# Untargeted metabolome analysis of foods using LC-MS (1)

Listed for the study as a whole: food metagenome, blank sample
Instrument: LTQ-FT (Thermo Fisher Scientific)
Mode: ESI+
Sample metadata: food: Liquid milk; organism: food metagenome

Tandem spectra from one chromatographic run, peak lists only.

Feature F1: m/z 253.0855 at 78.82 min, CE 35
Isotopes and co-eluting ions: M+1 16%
mz 96.913 abund 6
mz 101.139 abund 7
mz 111.019 abund 6
mz 121.116 abund 7
mz 122.937 abund 9
mz 128.959 abund 24
mz 150.979 abund 80
mz 152.039 abund 13
mz 161.080 abund 4
mz 163.008 abund 8
mz 175.170 abund 8
mz 189.120 abund 8
mz 193.988 abund 3
mz 197.249 abund 10
mz 217.269 abund 22
mz 225.170 abund 14
mz 235.169 abund 100
mz 238.157 abund 9

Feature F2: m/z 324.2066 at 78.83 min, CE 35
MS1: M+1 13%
mz 268.172 abund 100

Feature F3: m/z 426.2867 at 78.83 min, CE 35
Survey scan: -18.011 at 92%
mz 143.157 abund 21
mz 172.997 abund 15
mz 241.894 abund 10
mz 289.063 abund 21
mz 365.856 abund 13
mz 367.446 abund 40
mz 377.017 abund 20
mz 385.233 abund 19
mz 390.046 abund 33
mz 395.295 abund 34
mz 408.087 abund 100

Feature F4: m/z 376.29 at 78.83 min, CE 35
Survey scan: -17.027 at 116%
mz 136.148 abund 17
mz 151.006 abund 6
mz 218.038 abund 5
mz 242.986 abund 2
mz 249.270 abund 8
mz 254.219 abund 3
mz 281.332 abund 5
mz 282.310 abund 4
mz 285.080 abund 9
mz 315.286 abund 6
mz 316.246 abund 6
mz 324.920 abund 5
mz 331.174 abund 4
mz 341.222 abund 83
mz 358.442 abund 21
mz 359.071 abund 100

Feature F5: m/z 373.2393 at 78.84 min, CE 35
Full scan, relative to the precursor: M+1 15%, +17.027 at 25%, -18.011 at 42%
mz 145.092 abund 25
mz 156.869 abund 11
mz 187.043 abund 6
mz 197.137 abund 7
mz 201.056 abund 16
mz 210.971 abund 9
mz 228.948 abund 8
mz 244.303 abund 15
mz 251.229 abund 11
mz 273.266 abund 15
mz 278.230 abund 11
mz 279.256 abund 18
mz 299.261 abund 9
mz 337.086 abund 23
mz 338.262 abund 20
mz 339.182 abund 10
mz 355.002 abund 100
mz 355.764 abund 22

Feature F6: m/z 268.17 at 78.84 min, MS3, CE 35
mz 212.114 abund 100
mz 252.208 abund 9

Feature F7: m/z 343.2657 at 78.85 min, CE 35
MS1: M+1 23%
mz 307.278 abund 3
mz 325.337 abund 100

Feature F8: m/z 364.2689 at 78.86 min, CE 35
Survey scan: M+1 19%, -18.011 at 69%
mz 106.985 abund 24
mz 113.079 abund 46
mz 121.085 abund 26
mz 127.004 abund 27
mz 147.146 abund 34
mz 220.087 abund 20
mz 224.089 abund 28
mz 225.131 abund 25
mz 233.120 abund 33
mz 234.772 abund 27
mz 289.338 abund 25
mz 297.082 abund 23
mz 305.247 abund 100
mz 328.753 abund 24
mz 332.852 abund 23
mz 345.211 abund 21
mz 346.418 abund 49
mz 347.301 abund 89

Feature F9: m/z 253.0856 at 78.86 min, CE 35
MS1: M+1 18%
mz 86.990 abund 14
mz 130.118 abund 19
mz 151.000 abund 100
mz 154.898 abund 33
mz 183.221 abund 17
mz 191.016 abund 74
mz 196.089 abund 19
mz 235.268 abund 77

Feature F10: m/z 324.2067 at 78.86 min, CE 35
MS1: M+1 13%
mz 212.228 abund 5
mz 268.194 abund 100

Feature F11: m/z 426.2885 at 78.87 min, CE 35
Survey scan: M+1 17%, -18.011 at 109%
mz 202.986 abund 22
mz 227.009 abund 13
mz 240.151 abund 5
mz 245.258 abund 6
mz 263.019 abund 5
mz 270.009 abund 32
mz 320.303 abund 21
mz 354.125 abund 9
mz 364.269 abund 12
mz 367.255 abund 16
mz 373.088 abund 16
mz 382.251 abund 26
mz 384.828 abund 15
mz 395.671 abund 27
mz 408.239 abund 100

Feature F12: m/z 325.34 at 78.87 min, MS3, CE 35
mz 95.056 abund 10
mz 109.077 abund 14
mz 126.945 abund 5
mz 128.945 abund 11
mz 159.085 abund 14
mz 168.914 abund 5
mz 171.036 abund 11
mz 184.924 abund 8
mz 188.682 abund 5
mz 197.154 abund 7
mz 202.227 abund 6
mz 224.949 abund 13
mz 237.088 abund 8
mz 247.267 abund 62
mz 249.109 abund 9
mz 297.392 abund 5
mz 305.068 abund 9
mz 307.240 abund 100

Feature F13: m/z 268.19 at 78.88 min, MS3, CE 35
mz 184.224 abund 4
mz 212.126 abund 100

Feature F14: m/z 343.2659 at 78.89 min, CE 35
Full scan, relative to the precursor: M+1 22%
mz 249.227 abund 3
mz 325.242 abund 100

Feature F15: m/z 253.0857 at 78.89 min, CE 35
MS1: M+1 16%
mz 85.099 abund 8
mz 104.866 abund 14
mz 120.914 abund 13
mz 136.876 abund 8
mz 141.141 abund 6
mz 150.951 abund 100
mz 154.989 abund 13
mz 165.078 abund 8
mz 178.969 abund 9
mz 192.997 abund 28
mz 194.156 abund 6
mz 199.083 abund 9
mz 211.017 abund 21
mz 217.185 abund 72
mz 223.233 abund 10
mz 225.286 abund 37
mz 235.039 abund 85
mz 238.075 abund 23

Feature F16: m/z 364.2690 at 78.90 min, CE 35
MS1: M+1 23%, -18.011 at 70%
mz 123.137 abund 17
mz 124.873 abund 32
mz 132.961 abund 11
mz 135.132 abund 15
mz 150.976 abund 18
mz 203.014 abund 10
mz 239.095 abund 11
mz 253.067 abund 15
mz 282.272 abund 18
mz 295.111 abund 28
mz 305.233 abund 28
mz 315.009 abund 28
mz 327.036 abund 15
mz 327.965 abund 14
mz 328.978 abund 16
mz 345.929 abund 100
mz 347.316 abund 17
mz 355.286 abund 19

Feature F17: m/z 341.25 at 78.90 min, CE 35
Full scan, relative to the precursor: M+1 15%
mz 231.091 abund 2
mz 247.296 abund 5
mz 305.336 abund 4
mz 323.264 abund 100

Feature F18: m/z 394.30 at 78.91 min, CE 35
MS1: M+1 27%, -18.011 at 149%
mz 176.451 abund 34
mz 376.896 abund 100

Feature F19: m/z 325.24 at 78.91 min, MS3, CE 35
mz 94.819 abund 4
mz 131.250 abund 6
mz 149.216 abund 4
mz 150.994 abund 12
mz 168.997 abund 14
mz 171.231 abund 5
mz 183.149 abund 5
mz 187.254 abund 6
mz 197.030 abund 4
mz 211.015 abund 5
mz 223.087 abund 4
mz 225.087 abund 5
mz 237.240 abund 4
mz 241.386 abund 4
mz 247.326 abund 26
mz 250.953 abund 5
mz 279.419 abund 10
mz 307.277 abund 100

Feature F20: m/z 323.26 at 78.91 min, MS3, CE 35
mz 121.030 abund 15
mz 130.732 abund 9
mz 149.080 abund 24
mz 163.041 abund 39
mz 169.143 abund 71
mz 173.542 abund 8
mz 183.184 abund 19
mz 197.035 abund 18
mz 217.330 abund 14
mz 228.892 abund 12
mz 234.711 abund 8
mz 236.991 abund 15
mz 247.294 abund 40
mz 264.185 abund 17
mz 277.592 abund 32
mz 281.280 abund 19
mz 287.290 abund 26
mz 305.238 abund 100

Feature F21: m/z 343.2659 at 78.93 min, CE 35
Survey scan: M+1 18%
mz 307.273 abund 3
mz 325.285 abund 100

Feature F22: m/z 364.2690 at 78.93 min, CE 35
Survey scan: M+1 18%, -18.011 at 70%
mz 136.962 abund 9
mz 146.968 abund 76
mz 157.202 abund 11
mz 167.207 abund 20
mz 181.208 abund 34
mz 182.984 abund 50
mz 191.034 abund 34
mz 203.253 abund 21
mz 209.214 abund 15
mz 265.309 abund 33
mz 274.084 abund 11
mz 277.226 abund 21
mz 295.148 abund 60
mz 305.186 abund 78
mz 328.924 abund 17
mz 333.112 abund 38
mz 336.311 abund 69
mz 347.142 abund 100

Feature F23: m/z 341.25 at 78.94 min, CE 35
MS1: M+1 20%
mz 121.051 abund 2
mz 134.958 abund 8
mz 148.900 abund 5
mz 191.017 abund 2
mz 217.128 abund 5
mz 235.830 abund 2
mz 241.085 abund 3
mz 285.131 abund 3
mz 305.361 abund 8
mz 313.216 abund 5
mz 323.279 abund 100

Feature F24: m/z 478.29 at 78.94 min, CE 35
mz 337.344 abund 100
mz 425.376 abund 2
mz 460.747 abund 7

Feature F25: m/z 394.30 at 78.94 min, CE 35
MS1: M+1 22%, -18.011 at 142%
mz 236.942 abund 37
mz 271.877 abund 27
mz 318.114 abund 53
mz 327.174 abund 21
mz 341.247 abund 100
mz 353.293 abund 64
mz 354.212 abund 9
mz 377.388 abund 16

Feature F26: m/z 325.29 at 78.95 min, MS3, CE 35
mz 108.984 abund 7
mz 136.917 abund 7
mz 143.054 abund 16
mz 149.149 abund 9
mz 151.076 abund 6
mz 167.007 abund 6
mz 182.446 abund 7
mz 185.033 abund 7
mz 195.056 abund 7
mz 197.070 abund 10
mz 211.253 abund 12
mz 215.229 abund 9
mz 225.205 abund 11
mz 229.130 abund 6
mz 247.361 abund 44
mz 269.349 abund 5
mz 279.091 abund 6
mz 307.274 abund 100

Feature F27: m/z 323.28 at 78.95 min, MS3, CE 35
mz 119.057 abund 12
mz 135.009 abund 8
mz 150.903 abund 13
mz 161.319 abund 14
mz 169.038 abund 14
mz 170.905 abund 11
mz 183.150 abund 29
mz 191.335 abund 8
mz 221.106 abund 11
mz 224.194 abund 9
mz 245.125 abund 14
mz 247.351 abund 24
mz 255.254 abund 17
mz 279.152 abund 12
mz 281.238 abund 10
mz 287.323 abund 14
mz 295.208 abund 8
mz 305.440 abund 100

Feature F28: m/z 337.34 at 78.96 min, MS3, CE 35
mz 99.004 abund 25
mz 107.130 abund 31
mz 133.111 abund 37
mz 135.351 abund 31
mz 147.266 abund 17
mz 149.091 abund 44
mz 150.900 abund 54
mz 161.208 abund 46
mz 175.182 abund 26
mz 177.122 abund 28
mz 181.399 abund 46
mz 193.060 abund 100
mz 198.980 abund 57
mz 213.472 abund 30
mz 221.431 abund 89
mz 245.273 abund 74
mz 263.517 abund 82

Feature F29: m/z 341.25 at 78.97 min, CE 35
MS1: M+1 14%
mz 123.047 abund 2
mz 135.075 abund 3
mz 149.083 abund 2
mz 247.295 abund 6
mz 253.164 abund 3
mz 263.255 abund 2
mz 281.001 abund 4
mz 323.310 abund 100

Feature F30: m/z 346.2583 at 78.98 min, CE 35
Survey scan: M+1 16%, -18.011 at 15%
mz 151.095 abund 12
mz 161.087 abund 12
mz 179.162 abund 14
mz 183.082 abund 9
mz 191.031 abund 38
mz 197.057 abund 9
mz 209.100 abund 10
mz 211.127 abund 29
mz 217.144 abund 9
mz 232.082 abund 11
mz 251.115 abund 11
mz 253.163 abund 11
mz 256.745 abund 19
mz 275.339 abund 30
mz 279.301 abund 8
mz 293.266 abund 48
mz 328.249 abund 100
mz 329.039 abund 24

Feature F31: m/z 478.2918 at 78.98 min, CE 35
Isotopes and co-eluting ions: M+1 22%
mz 337.383 abund 100
mz 460.230 abund 6

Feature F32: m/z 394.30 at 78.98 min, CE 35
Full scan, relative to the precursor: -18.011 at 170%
mz 136.990 abund 15
mz 155.179 abund 12
mz 194.869 abund 10
mz 204.112 abund 15
mz 215.164 abund 20
mz 266.258 abund 12
mz 273.263 abund 45
mz 284.824 abund 10
mz 326.778 abund 15
mz 337.696 abund 100
mz 341.388 abund 34
mz 345.200 abund 43
mz 355.797 abund 44
mz 358.822 abund 62
mz 367.442 abund 19
mz 376.305 abund 30
mz 377.243 abund 70
mz 385.448 abund 13

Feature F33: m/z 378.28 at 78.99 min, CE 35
mz 129.096 abund 15
mz 135.168 abund 15
mz 141.180 abund 10
mz 144.939 abund 56
mz 162.891 abund 13
mz 185.086 abund 16
mz 187.058 abund 34
mz 193.243 abund 23
mz 221.089 abund 13
mz 247.190 abund 9
mz 271.037 abund 9
mz 289.239 abund 26
mz 290.300 abund 25
mz 342.792 abund 24
mz 359.362 abund 9
mz 360.259 abund 36
mz 361.029 abund 100
mz 363.692 abund 23

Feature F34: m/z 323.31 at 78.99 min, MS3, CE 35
mz 106.995 abund 18
mz 117.220 abund 20
mz 121.192 abund 31
mz 135.169 abund 27
mz 149.118 abund 27
mz 161.172 abund 37
mz 168.984 abund 39
mz 183.046 abund 68
mz 185.298 abund 50
mz 189.075 abund 35
mz 195.034 abund 25
mz 197.278 abund 24
mz 199.267 abund 21
mz 222.808 abund 22
mz 244.994 abund 27
mz 247.285 abund 79
mz 303.203 abund 24
mz 305.243 abund 100

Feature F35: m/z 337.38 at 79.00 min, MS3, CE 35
mz 96.997 abund 75
mz 107.042 abund 54
mz 108.990 abund 28
mz 120.905 abund 100
mz 122.851 abund 57
mz 125.072 abund 41
mz 132.972 abund 53
mz 149.058 abund 43
mz 162.956 abund 95
mz 167.203 abund 26
mz 173.019 abund 29
mz 176.867 abund 59
mz 188.997 abund 57
mz 201.292 abund 58
mz 207.282 abund 72
mz 209.259 abund 31
mz 244.831 abund 43
mz 263.376 abund 82

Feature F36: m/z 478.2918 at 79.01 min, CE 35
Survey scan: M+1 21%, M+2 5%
mz 337.295 abund 100
mz 460.351 abund 7

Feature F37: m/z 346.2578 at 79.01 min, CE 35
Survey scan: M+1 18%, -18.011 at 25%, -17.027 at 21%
mz 112.964 abund 8
mz 129.129 abund 14
mz 149.174 abund 10
mz 151.125 abund 11
mz 154.873 abund 29
mz 158.894 abund 12
mz 163.071 abund 9
mz 167.096 abund 28
mz 182.940 abund 28
mz 189.046 abund 8
mz 190.868 abund 100
mz 220.243 abund 13
mz 235.257 abund 9
mz 237.252 abund 25
mz 297.043 abund 31
mz 310.164 abund 28
mz 310.837 abund 13
mz 329.232 abund 67

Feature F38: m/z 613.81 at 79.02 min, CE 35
mz 270.032 abund 35
mz 373.066 abund 13
mz 557.246 abund 100
mz 596.517 abund 59

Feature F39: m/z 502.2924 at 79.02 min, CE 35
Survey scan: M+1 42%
mz 163.032 abund 4
mz 324.282 abund 5
mz 361.326 abund 100
mz 441.345 abund 9
mz 453.532 abund 6
mz 456.508 abund 12
mz 467.384 abund 4
mz 484.427 abund 43

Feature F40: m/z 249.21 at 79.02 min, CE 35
mz 153.087 abund 2
mz 157.197 abund 7
mz 172.894 abund 100
mz 174.909 abund 6
mz 189.014 abund 2
mz 193.167 abund 5
mz 217.771 abund 5
mz 230.897 abund 8

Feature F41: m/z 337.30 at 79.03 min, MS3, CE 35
mz 120.973 abund 32
mz 123.039 abund 64
mz 133.043 abund 72
mz 134.969 abund 34
mz 136.895 abund 23
mz 139.173 abund 25
mz 144.926 abund 16
mz 147.129 abund 55
mz 149.189 abund 23
mz 153.121 abund 29
mz 161.094 abund 46
mz 163.230 abund 73
mz 175.183 abund 42
mz 177.017 abund 16
mz 189.178 abund 47
mz 245.220 abund 59
mz 263.265 abund 100
mz 319.613 abund 27

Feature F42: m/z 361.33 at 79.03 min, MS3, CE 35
mz 105.047 abund 15
mz 120.639 abund 6
mz 143.050 abund 8
mz 146.973 abund 9
mz 163.007 abund 11
mz 171.009 abund 12
mz 175.028 abund 19
mz 203.305 abund 25
mz 225.263 abund 11
mz 269.247 abund 100
mz 287.508 abund 29
mz 315.193 abund 33

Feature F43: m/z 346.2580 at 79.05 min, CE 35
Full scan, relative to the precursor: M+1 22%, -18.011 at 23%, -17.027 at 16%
mz 179.160 abund 18
mz 191.020 abund 100
mz 199.161 abund 28
mz 203.177 abund 23
mz 207.209 abund 23
mz 233.241 abund 35
mz 249.265 abund 19
mz 253.144 abund 16
mz 265.220 abund 18
mz 274.970 abund 53
mz 279.335 abund 28
mz 293.226 abund 68
mz 295.037 abund 25
mz 297.143 abund 46
mz 311.244 abund 30
mz 315.164 abund 29
mz 328.208 abund 57
mz 329.136 abund 61

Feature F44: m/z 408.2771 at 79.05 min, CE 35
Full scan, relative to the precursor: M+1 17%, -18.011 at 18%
mz 116.878 abund 7
mz 154.815 abund 25
mz 175.078 abund 13
mz 227.213 abund 19
mz 243.004 abund 26
mz 257.282 abund 26
mz 271.078 abund 24
mz 280.350 abund 25
mz 285.219 abund 17
mz 300.995 abund 13
mz 323.208 abund 83
mz 337.384 abund 37
mz 341.161 abund 100
mz 355.352 abund 46
mz 359.232 abund 21
mz 376.685 abund 10
mz 388.143 abund 23
mz 391.337 abund 18

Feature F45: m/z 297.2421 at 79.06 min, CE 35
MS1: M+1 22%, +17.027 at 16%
mz 122.916 abund 3
mz 133.016 abund 2
mz 139.169 abund 5
mz 148.095 abund 4
mz 196.914 abund 15
mz 209.201 abund 3
mz 279.245 abund 100

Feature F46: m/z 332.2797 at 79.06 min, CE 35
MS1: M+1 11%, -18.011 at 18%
mz 123.128 abund 17
mz 126.913 abund 17
mz 161.070 abund 10
mz 183.205 abund 16
mz 191.049 abund 35
mz 191.901 abund 10
mz 198.885 abund 9
mz 207.005 abund 19
mz 237.149 abund 18
mz 251.190 abund 19
mz 265.196 abund 19
mz 279.207 abund 100
mz 287.225 abund 25
mz 297.236 abund 57
mz 301.136 abund 40
mz 304.344 abund 23
mz 314.325 abund 56
mz 315.262 abund 42

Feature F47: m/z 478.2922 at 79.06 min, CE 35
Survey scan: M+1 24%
mz 337.390 abund 14
mz 338.370 abund 100
mz 357.023 abund 3
mz 461.293 abund 8

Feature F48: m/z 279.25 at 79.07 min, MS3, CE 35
mz 123.095 abund 17
mz 134.936 abund 15
mz 137.116 abund 8
mz 149.008 abund 13
mz 151.270 abund 7
mz 155.238 abund 9
mz 160.793 abund 9
mz 163.239 abund 24
mz 165.233 abund 13
mz 168.905 abund 6
mz 183.076 abund 13
mz 203.277 abund 44
mz 217.239 abund 6
mz 221.076 abund 22
mz 234.823 abund 8
mz 243.323 abund 42
mz 249.375 abund 10
mz 261.294 abund 100

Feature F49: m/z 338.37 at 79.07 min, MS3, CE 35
mz 108.120 abund 27
mz 110.030 abund 44
mz 120.923 abund 21
mz 135.229 abund 17
mz 136.206 abund 30
mz 148.185 abund 20
mz 161.511 abund 32
mz 162.244 abund 19
mz 175.240 abund 26
mz 176.252 abund 21
mz 182.126 abund 21
mz 188.814 abund 15
mz 205.377 abund 18
mz 222.222 abund 17
mz 236.482 abund 18
mz 245.394 abund 27
mz 246.051 abund 100
mz 264.320 abund 80

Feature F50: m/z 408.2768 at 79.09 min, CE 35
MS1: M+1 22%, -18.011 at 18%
mz 140.966 abund 67
mz 257.284 abund 65
mz 341.310 abund 70
mz 372.686 abund 46
mz 373.432 abund 31
mz 389.682 abund 70
mz 391.329 abund 100

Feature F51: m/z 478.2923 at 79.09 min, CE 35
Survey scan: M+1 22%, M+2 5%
mz 337.348 abund 21
mz 338.348 abund 100
mz 377.861 abund 3
mz 433.455 abund 2
mz 461.339 abund 6
mz 462.509 abund 2

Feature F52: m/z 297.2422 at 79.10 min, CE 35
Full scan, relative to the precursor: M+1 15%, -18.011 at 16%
mz 109.048 abund 3
mz 142.998 abund 2
mz 196.966 abund 7
mz 216.193 abund 3
mz 219.021 abund 3
mz 221.236 abund 4
mz 237.119 abund 3
mz 239.069 abund 11
mz 251.182 abund 3
mz 253.043 abund 3
mz 255.213 abund 2
mz 261.232 abund 14
mz 279.149 abund 100

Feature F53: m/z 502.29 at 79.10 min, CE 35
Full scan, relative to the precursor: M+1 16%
mz 316.096 abund 3
mz 361.357 abund 100
mz 395.041 abund 3
mz 456.328 abund 3
mz 484.138 abund 18
mz 485.379 abund 2

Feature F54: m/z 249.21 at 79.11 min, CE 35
mz 96.939 abund 3
mz 117.054 abund 10
mz 122.874 abund 3
mz 151.096 abund 4
mz 161.040 abund 2
mz 172.940 abund 100
mz 174.871 abund 8
mz 221.112 abund 4
mz 231.189 abund 8

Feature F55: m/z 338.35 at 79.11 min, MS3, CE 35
mz 119.196 abund 22
mz 136.151 abund 29
mz 138.156 abund 23
mz 146.937 abund 29
mz 148.104 abund 27
mz 153.187 abund 22
mz 164.372 abund 47
mz 165.065 abund 23
mz 173.362 abund 30
mz 176.372 abund 33
mz 186.268 abund 42
mz 192.366 abund 30
mz 193.876 abund 34
mz 245.197 abund 24
mz 246.269 abund 45
mz 264.279 abund 100
mz 302.192 abund 32
mz 320.524 abund 27

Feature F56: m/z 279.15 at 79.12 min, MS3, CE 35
mz 109.169 abund 8
mz 110.914 abund 12
mz 130.938 abund 7
mz 132.900 abund 7
mz 145.090 abund 6
mz 155.096 abund 23
mz 159.870 abund 5
mz 163.294 abund 24
mz 165.100 abund 8
mz 169.001 abund 6
mz 173.171 abund 7
mz 179.003 abund 19
mz 215.491 abund 7
mz 221.175 abund 11
mz 223.316 abund 12
mz 230.876 abund 8
mz 243.252 abund 12
mz 261.192 abund 100

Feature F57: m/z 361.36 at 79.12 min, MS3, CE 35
mz 105.111 abund 100
mz 118.992 abund 17
mz 129.028 abund 53
mz 130.913 abund 30
mz 136.990 abund 22
mz 171.219 abund 32
mz 187.158 abund 29
mz 203.050 abund 88
mz 257.216 abund 15
mz 269.275 abund 85
mz 271.600 abund 50

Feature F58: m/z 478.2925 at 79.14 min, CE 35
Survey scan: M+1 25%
mz 337.314 abund 25
mz 338.302 abund 100
mz 461.296 abund 14

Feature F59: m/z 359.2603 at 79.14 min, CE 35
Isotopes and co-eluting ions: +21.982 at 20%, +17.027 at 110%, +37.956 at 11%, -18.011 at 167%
mz 211.010 abund 4
mz 251.134 abund 19
mz 252.938 abund 3
mz 265.254 abund 11
mz 296.094 abund 3
mz 307.249 abund 4
mz 308.868 abund 3
mz 326.871 abund 3
mz 341.247 abund 100

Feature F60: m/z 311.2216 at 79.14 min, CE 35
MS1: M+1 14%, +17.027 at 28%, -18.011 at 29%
mz 143.170 abund 3
mz 180.840 abund 2
mz 190.957 abund 5
mz 195.221 abund 9
mz 204.775 abund 2
mz 210.928 abund 3
mz 253.050 abund 13
mz 267.083 abund 2
mz 275.196 abund 31
mz 293.212 abund 100

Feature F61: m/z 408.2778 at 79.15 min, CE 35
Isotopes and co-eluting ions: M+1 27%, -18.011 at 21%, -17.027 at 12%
mz 152.111 abund 6
mz 165.000 abund 9
mz 179.139 abund 6
mz 217.000 abund 6
mz 226.095 abund 8
mz 241.233 abund 9
mz 243.188 abund 13
mz 254.995 abund 7
mz 295.299 abund 7
mz 323.222 abund 42
mz 341.033 abund 23
mz 344.061 abund 11
mz 356.739 abund 8
mz 359.361 abund 26
mz 363.178 abund 9
mz 372.957 abund 23
mz 377.126 abund 24
mz 390.396 abund 100

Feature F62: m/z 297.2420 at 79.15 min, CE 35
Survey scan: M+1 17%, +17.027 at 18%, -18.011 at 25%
mz 154.985 abund 3
mz 195.218 abund 2
mz 209.249 abund 4
mz 219.180 abund 4
mz 235.066 abund 5
mz 237.144 abund 2
mz 239.059 abund 10
mz 279.192 abund 100
mz 288.307 abund 4

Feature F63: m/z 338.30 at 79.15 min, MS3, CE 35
mz 106.919 abund 12
mz 107.868 abund 23
mz 108.987 abund 26
mz 123.033 abund 14
mz 132.948 abund 13
mz 136.900 abund 13
mz 145.881 abund 19
mz 148.142 abund 13
mz 150.088 abund 19
mz 152.153 abund 19
mz 161.048 abund 13
mz 162.066 abund 23
mz 175.346 abund 15
mz 179.001 abund 14
mz 192.303 abund 19
mz 246.143 abund 27
mz 262.310 abund 16
mz 264.339 abund 100

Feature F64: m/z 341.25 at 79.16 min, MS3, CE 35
mz 106.791 abund 9
mz 121.261 abund 4
mz 148.660 abund 6
mz 159.205 abund 9
mz 177.303 abund 9
mz 185.229 abund 16
mz 189.123 abund 10
mz 211.198 abund 4
mz 226.781 abund 4
mz 233.225 abund 19
mz 247.320 abund 6
mz 251.085 abund 9
mz 273.204 abund 6
mz 285.272 abund 4
mz 305.514 abund 4
mz 313.502 abund 10
mz 323.320 abund 100

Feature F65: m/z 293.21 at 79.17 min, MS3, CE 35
mz 110.890 abund 9
mz 140.964 abund 11
mz 154.846 abund 14
mz 162.894 abund 8
mz 197.136 abund 22
mz 199.039 abund 15
mz 205.153 abund 8
mz 211.361 abund 12
mz 217.121 abund 23
mz 231.319 abund 8
mz 233.376 abund 8
mz 235.161 abund 78
mz 239.220 abund 14
mz 251.092 abund 19
mz 257.295 abund 23
mz 263.349 abund 14
mz 265.565 abund 8
mz 275.196 abund 100

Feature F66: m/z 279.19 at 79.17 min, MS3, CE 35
mz 97.175 abund 6
mz 121.043 abund 5
mz 131.155 abund 6
mz 137.036 abund 10
mz 163.148 abund 5
mz 173.143 abund 6
mz 183.158 abund 12
mz 191.238 abund 8
mz 203.223 abund 35
mz 207.173 abund 8
mz 209.243 abund 8
mz 217.157 abund 8
mz 221.207 abund 27
mz 233.227 abund 6
mz 235.236 abund 19
mz 237.412 abund 15
mz 243.251 abund 19
mz 261.183 abund 100

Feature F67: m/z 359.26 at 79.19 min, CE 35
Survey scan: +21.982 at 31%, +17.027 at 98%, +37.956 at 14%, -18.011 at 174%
mz 110.018 abund 3
mz 214.989 abund 2
mz 232.166 abund 3
mz 247.031 abund 10
mz 251.301 abund 45
mz 265.184 abund 8
mz 317.153 abund 5
mz 328.384 abund 2
mz 341.410 abund 100
mz 349.858 abund 5

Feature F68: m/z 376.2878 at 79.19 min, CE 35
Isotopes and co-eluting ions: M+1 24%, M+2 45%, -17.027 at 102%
mz 151.087 abund 33
mz 154.892 abund 4
mz 157.154 abund 7
mz 160.821 abund 6
mz 209.180 abund 22
mz 217.236 abund 12
mz 252.875 abund 5
mz 296.706 abund 6
mz 315.831 abund 16
mz 323.031 abund 8
mz 325.370 abund 7
mz 327.114 abund 25
mz 334.954 abund 6
mz 340.081 abund 6
mz 341.259 abund 100
mz 343.277 abund 3
mz 358.265 abund 69
mz 359.263 abund 12

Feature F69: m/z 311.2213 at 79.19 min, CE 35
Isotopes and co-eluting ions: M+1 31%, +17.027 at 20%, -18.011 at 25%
mz 125.126 abund 4
mz 129.083 abund 4
mz 138.837 abund 5
mz 148.977 abund 4
mz 157.150 abund 7
mz 167.102 abund 7
mz 181.043 abund 3
mz 183.076 abund 6
mz 196.879 abund 3
mz 211.048 abund 13
mz 224.942 abund 8
mz 234.998 abund 3
mz 251.271 abund 4
mz 253.111 abund 9
mz 264.919 abund 5
mz 268.967 abund 9
mz 275.172 abund 28
mz 293.168 abund 100

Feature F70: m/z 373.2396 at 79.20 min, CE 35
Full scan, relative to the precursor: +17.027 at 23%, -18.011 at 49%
mz 143.110 abund 22
mz 155.108 abund 9
mz 157.042 abund 23
mz 179.103 abund 18
mz 191.009 abund 49
mz 196.895 abund 40
mz 215.143 abund 34
mz 242.957 abund 14
mz 244.198 abund 25
mz 279.160 abund 29
mz 280.924 abund 10
mz 284.141 abund 46
mz 336.329 abund 35
mz 337.384 abund 98
mz 338.410 abund 91
mz 354.835 abund 75
mz 355.675 abund 100

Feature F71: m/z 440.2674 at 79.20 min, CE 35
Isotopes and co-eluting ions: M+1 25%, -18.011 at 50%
mz 135.064 abund 48
mz 269.007 abund 17
mz 301.161 abund 26
mz 384.430 abund 19
mz 387.236 abund 22
mz 393.733 abund 34
mz 408.721 abund 34
mz 411.737 abund 53
mz 421.294 abund 21
mz 423.151 abund 100

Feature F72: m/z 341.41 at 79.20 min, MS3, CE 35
mz 157.276 abund 6
mz 203.064 abund 10
mz 231.197 abund 11
mz 233.813 abund 25
mz 247.385 abund 3
mz 323.306 abund 100

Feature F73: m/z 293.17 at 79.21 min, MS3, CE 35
mz 104.970 abund 11
mz 122.937 abund 4
mz 125.165 abund 5
mz 137.101 abund 3
mz 139.098 abund 18
mz 161.094 abund 5
mz 167.115 abund 17
mz 175.194 abund 6
mz 183.149 abund 11
mz 193.250 abund 5
mz 209.328 abund 13
mz 211.204 abund 14
mz 217.140 abund 17
mz 223.374 abund 6
mz 235.075 abund 35
mz 247.226 abund 4
mz 251.151 abund 54
mz 275.216 abund 100

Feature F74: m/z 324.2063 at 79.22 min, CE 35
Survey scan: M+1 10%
mz 212.124 abund 6
mz 268.222 abund 100
